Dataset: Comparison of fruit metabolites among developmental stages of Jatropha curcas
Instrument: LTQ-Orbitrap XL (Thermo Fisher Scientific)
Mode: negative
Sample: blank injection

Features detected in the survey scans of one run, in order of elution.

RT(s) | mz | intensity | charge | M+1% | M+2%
1519 | 577.329 | 3.8e4 | - | - | -
1521 | 162.839 | 4.6e4 | - | - | -
1521 | 385.081 | 4.4e4 | - | - | -
1521 | 222.963 | 2.7e4 | - | - | -
1522 | 577.350 | 5.6e4 | - | - | -
1522 | 446.068 | 4.2e4 | - | - | -
1522 | 288.946 | 3.3e4 | - | - | -
1522 | 432.062 | 3.2e4 | - | - | -
1524 | 577.520 | 3.0e4 | - | - | -
1524 | 124.980 | 2.6e4 | - | - | -
1526 | 198.023 | 3.2e4 | - | - | -
1528 | 348.087 | 4.8e4 | - | - | -
1528 | 1162.674 | 4.8e4 | - | - | -
1528 | 220.955 | 4.6e4 | - | - | -
1528 | 577.618 | 3.3e4 | - | - | -
1530 | 218.958 | 4.9e4 | - | - | -
1530 | 185.001 | 4.9e4 | - | - | -
1530 | 1137.656 | 4.3e4 | - | - | -
1530 | 304.100 | 3.5e4 | - | - | -
1531 | 577.579 | 5.2e4 | - | - | -
1533 | 1042.608 | 3.5e4 | - | - | -
1535 | 1181.434 | 6.1e4 | - | - | -
1537 | 147.030 | 3.7e4 | - | - | -
1538 | 129.019 | 4.2e4 | - | - | -
1538 | 184.061 | 2.4e4 | - | - | -
1540 | 348.109 | 4.7e4 | - | - | -
1540 | 577.358 | 3.8e4 | - | - | -
1540 | 964.503 | 3.8e4 | - | - | -
1540 | 591.054 | 3.0e4 | - | - | -
1540 | 242.051 | 2.9e4 | - | - | -
1540 | 472.451 | 2.7e4 | - | - | -
1542 | 267.967 | 6.0e4 | - | - | -
1542 | 577.527 | 5.1e4 | - | - | -
1542 | 223.045 | 3.5e4 | - | - | -
1544 | 219.845 | 3.2e4 | - | - | -
1547 | 577.712 | 4.5e4 | - | - | -
1547 | 323.126 | 4.0e4 | - | - | -
1549 | 188.676 | 2.4e4 | - | - | -
1551 | 180.059 | 5.9e4 | - | - | -
1551 | 348.088 | 4.9e4 | - | - | -
1551 | 222.963 | 2.9e4 | - | - | -
1552 | 829.315 | 4.2e4 | - | - | -
1552 | 432.062 | 3.8e4 | - | - | -
1552 | 1324.649 | 3.3e4 | - | - | -
1552 | 198.019 | 3.2e4 | - | - | -
1552 | 1137.654 | 3.2e4 | - | - | -
1552 | 710.218 | 2.7e4 | - | - | -
1556 | 380.128 | 3.4e4 | - | - | -
1556 | 716.224 | 3.1e4 | - | - | -
1556 | 321.173 | 3.0e4 | - | - | -
1558 | 348.092 | 4.1e4 | - | - | -
1558 | 185.001 | 3.9e4 | - | - | -
1558 | 577.502 | 3.8e4 | - | - | -
1560 | 577.588 | 4.9e4 | - | - | -
1560 | 162.839 | 4.2e4 | - | - | -
1560 | 577.610 | 4.2e4 | - | - | -
1561 | 220.964 | 3.8e4 | - | - | -
1561 | 1181.433 | 2.8e4 | - | - | -
1561 | 153.019 | 2.2e4 | - | - | -
1563 | 188.707 | 5.1e4 | - | - | -
1563 | 714.255 | 2.8e4 | - | - | -
1563 | 417.091 | 2.3e4 | - | - | -
1565 | 577.480 | 5.5e4 | - | - | -
1565 | 223.045 | 4.8e4 | - | - | -
1568 | 1041.606 | 4.5e4 | - | - | -
1570 | 254.938 | 5.1e4 | - | - | -
1570 | 184.061 | 3.6e4 | - | - | -
1570 | 288.945 | 3.1e4 | - | - | -
1572 | 198.023 | 3.4e4 | - | - | -
1574 | 577.420 | 5.0e4 | - | - | -
1575 | 256.935 | 4.6e4 | - | - | -
1575 | 577.270 | 3.8e4 | - | - | -
1577 | 432.062 | 5.3e4 | - | - | -
1577 | 577.156 | 3.9e4 | - | - | -
1577 | 728.270 | 3.0e4 | - | - | -
1579 | 348.109 | 5.7e4 | - | - | -
1579 | 412.100 | 3.6e4 | - | - | -
1579 | 577.287 | 3.3e4 | - | - | -
1579 | 720.194 | 3.2e4 | - | - | -
1579 | 577.138 | 2.8e4 | - | - | -
1581 | 1100.680 | 4.8e4 | - | - | -
1581 | 162.048 | 3.7e4 | - | - | -
1581 | 222.963 | 3.7e4 | - | - | -
1581 | 149.045 | 3.4e4 | - | - | -
1581 | 1163.677 | 3.3e4 | - | - | -
1581 | 188.739 | 2.3e4 | - | - | -
1582 | 577.177 | 3.9e4 | - | - | -
1582 | 267.967 | 3.6e4 | - | - | -
1586 | 577.384 | 5.9e4 | - | - | -
1586 | 577.224 | 5.0e4 | - | - | -
1586 | 446.068 | 3.8e4 | - | - | -
1588 | 173.045 | 2.6e4 | - | - | -
1590 | 159.030 | 3.8e4 | - | - | -
1590 | 219.845 | 3.4e4 | - | - | -
1590 | 253.056 | 3.2e4 | - | - | -
1590 | 432.077 | 3.0e4 | - | - | -
1591 | 218.965 | 4.9e4 | - | - | -
1591 | 867.291 | 4.8e4 | - | - | -
1591 | 577.203 | 4.1e4 | - | - | -
1593 | 188.708 | 5.1e4 | - | - | -
